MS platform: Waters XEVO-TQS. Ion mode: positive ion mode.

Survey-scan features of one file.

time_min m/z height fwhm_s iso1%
7.19 147.514 1.3e8 73 -
7.19 145.657 1.3e8 71 -
7.22 145.593 1.3e8 73 -
7.26 678.169 1.3e8 8 -
7.26 678.489 1.3e8 6 -
7.26 678.233 1.3e8 8 -
7.26 678.361 1.3e8 8 -
7.26 678.297 1.3e8 6 -
7.26 678.105 1.3e8 8 -
7.26 678.425 1.3e8 8 -
7.26 678.553 1.3e8 6 -
7.26 678.617 1.3e8 6 -
7.26 678.937 1.1e8 6 -
7.29 502.303 1.3e8 8 -
7.29 502.431 1.3e8 8 -
7.29 502.175 1.3e8 8 -
7.29 502.239 1.3e8 10 -
7.29 546.158 1.3e8 6 -
7.29 546.094 1.3e8 6 -
7.29 546.030 1.3e8 8 -
7.29 545.966 1.3e8 6 -
7.29 546.222 1.3e8 8 -
7.29 546.286 1.3e8 6 -
7.29 590.397 1.3e8 8 -
7.29 590.333 1.3e8 8 -
7.29 590.269 1.3e8 8 -
7.29 590.205 1.3e8 8 -
7.29 590.141 1.3e8 8 -
7.29 590.013 1.3e8 8 -
7.29 590.077 1.3e8 8 -
7.29 546.542 1.3e8 6 -
7.29 546.478 1.3e8 10 -
7.29 546.414 1.3e8 6 -
7.29 546.350 1.3e8 8 -
7.29 502.367 1.3e8 8 -
7.29 502.111 1.3e8 6 -
7.29 634.379 1.3e8 8 -
7.29 502.047 1.3e8 8 -
7.29 146.297 1.3e8 77 -
7.29 546.670 1.3e8 6 -
7.29 546.606 1.3e8 6 -
7.29 590.525 1.3e8 8 -
7.29 502.495 1.3e8 6 -
7.29 634.187 1.3e8 8 -
7.29 634.251 1.3e8 8 -
7.29 634.123 1.3e8 8 -
7.29 634.315 1.3e8 8 -
7.29 501.983 1.3e8 6 -
7.29 634.443 1.3e8 8 -
7.29 634.059 1.3e8 8 -
7.29 634.507 1.3e8 8 -
7.29 502.559 1.3e8 8 -
7.29 633.995 1.3e8 8 -
7.29 634.571 1.3e8 8 -
7.29 590.973 1.3e8 6 -
7.29 502.623 1.3e8 8 -
7.29 546.798 1.2e8 6 -
7.29 546.862 1.2e8 6 -
7.29 546.734 1.2e8 6 -
7.29 546.926 1.2e8 6 -
7.29 634.699 1.2e8 8 -
7.29 634.635 1.2e8 8 -
7.29 633.931 1.1e8 8 -
7.29 634.955 1.1e8 8 -
7.29 635.019 1.1e8 8 -
7.29 634.763 1.1e8 8 -
7.29 458.254 1.0e8 8 -
7.29 634.827 1.0e8 8 -
7.29 502.815 1.0e8 6 -
7.46 360.422 1.3e8 169 -
7.46 573.880 1.3e8 8 -
7.46 573.752 1.3e8 6 -
7.46 573.688 1.3e8 6 -
7.46 573.623 1.3e8 8 -
7.46 573.559 1.3e8 8 -
7.46 573.431 1.3e8 8 -
7.46 573.367 1.3e8 8 -
7.46 573.303 1.3e8 8 -
7.46 573.495 1.3e8 6 -
7.56 820.994 1.3e8 8 -
7.56 820.738 1.3e8 8 -
7.56 820.546 1.3e8 10 -
7.56 820.482 1.3e8 10 -
7.56 820.354 1.3e8 10 -
7.56 820.290 1.3e8 10 -
7.56 820.226 1.3e8 10 -
7.56 820.162 1.3e8 10 -
7.56 820.034 1.3e8 10 -
7.56 820.098 1.3e8 10 -
7.56 688.604 1.3e8 6 -
7.56 688.540 1.3e8 6 -
7.56 687.964 1.3e8 8 -
7.56 688.284 1.3e8 8 -
7.56 688.476 1.3e8 6 -
7.56 687.900 1.3e8 8 -
7.56 688.220 1.3e8 8 -
7.56 688.156 1.3e8 8 -
7.56 688.092 1.3e8 8 -
7.56 688.028 1.3e8 8 -
7.56 688.412 1.3e8 6 -
7.56 688.348 1.3e8 8 -
7.56 688.924 1.3e8 6 -
7.56 688.668 1.3e8 6 -
7.56 688.860 1.3e8 6 -
7.56 688.988 1.3e8 6 -
7.56 688.732 1.3e8 6 -
7.56 731.817 1.3e8 6 -
7.56 687.836 1.2e8 6 -
7.60 147.450 1.3e8 163 -
7.66 361.511 1.3e8 167 -
7.70 359.590 1.3e8 169 -
7.73 360.422 1.3e8 169 -
7.80 146.425 1.3e8 169 -
7.90 359.654 1.3e8 165 -
7.97 361.575 1.3e8 165 -
8.11 360.358 1.3e8 165 -
8.11 359.718 1.3e8 165 -
8.11 359.654 1.3e8 165 -
8.17 360.102 1.3e8 165 -
8.17 360.166 1.3e8 165 -
8.17 147.386 1.3e8 190 -
8.17 359.910 1.3e8 165 -
8.17 146.489 1.3e8 200 -
8.17 360.038 1.3e8 165 -
8.17 359.974 1.3e8 165 -
8.17 360.294 1.3e8 165 -
8.17 359.782 1.3e8 165 -
8.17 359.846 1.3e8 165 -
8.17 361.639 1.3e8 165 -
8.21 358.374 1.3e8 165 -
8.28 360.230 1.3e8 165 -
8.28 145.465 1.3e8 192 -
8.31 360.294 1.3e8 165 -
8.34 535.402 1.3e8 12 -
8.34 535.338 1.3e8 10 -
8.34 535.466 1.3e8 8 -
8.34 535.274 1.3e8 10 -
8.34 535.210 1.3e8 6 -
8.34 535.146 1.3e8 8 -
8.34 535.018 1.2e8 16 -
8.34 534.954 1.1e8 14 -
8.34 535.082 1.1e8 10 -
8.34 534.890 1.0e8 12 -
8.41 361.703 1.3e8 116 -
8.41 744.557 1.3e8 16 -
8.41 744.172 1.3e8 22 -
8.41 368.682 1.3e8 14 -
8.41 368.938 1.3e8 12 -
8.41 368.874 1.3e8 12 -
8.41 368.810 1.3e8 14 -
8.41 368.746 1.3e8 14 -
8.41 368.618 1.3e8 14 -
8.41 368.234 1.3e8 16 -
8.41 368.170 1.3e8 16 -
8.41 368.298 1.3e8 16 -
8.41 368.362 1.3e8 16 -
8.41 368.554 1.3e8 14 -
8.41 368.490 1.3e8 14 -
8.41 368.426 1.3e8 16 -
8.41 362.727 1.3e8 98 -
8.41 367.914 1.3e8 12 -
8.41 362.984 1.3e8 110 -
8.41 362.856 1.3e8 108 -
8.41 368.106 1.3e8 14 -
8.41 368.042 1.3e8 14 -
8.41 788.473 1.3e8 16 -
8.41 700.319 1.3e8 12 -
8.41 788.409 1.3e8 8 -
8.41 788.345 1.3e8 8 -
8.41 369.002 1.3e8 12 -
8.41 788.537 1.3e8 10 -
8.41 700.448 1.3e8 14 -
8.41 700.255 1.3e8 14 -
8.41 788.281 1.3e8 10 -
8.41 700.127 1.3e8 12 -
8.41 700.384 1.3e8 14 -
8.41 788.153 1.3e8 24 -
8.41 700.191 1.3e8 27 -
8.41 700.576 1.3e8 16 -
8.41 788.217 1.3e8 10 -
8.41 700.512 1.3e8 12 -
8.41 788.089 1.3e8 10 -
8.41 700.063 1.3e8 18 -
8.41 788.601 1.2e8 12 -
8.41 699.999 1.2e8 14 -
8.41 788.665 1.2e8 8 -
8.41 788.729 1.2e8 8 -
8.41 700.704 1.2e8 20 -
8.41 700.640 1.2e8 14 -
8.41 369.066 1.2e8 8 -
8.41 367.850 1.2e8 8 -
8.41 701.088 1.1e8 27 -
8.41 369.386 1.1e8 8 -
8.41 369.130 1.0e8 8 -
8.41 700.832 1.0e8 16 -
8.41 700.960 1.0e8 27 -
8.41 369.450 1.0e8 8 -
8.41 369.194 1.0e8 8 -
8.41 832.326 1.0e8 18 -
8.41 369.322 1.0e8 8 -
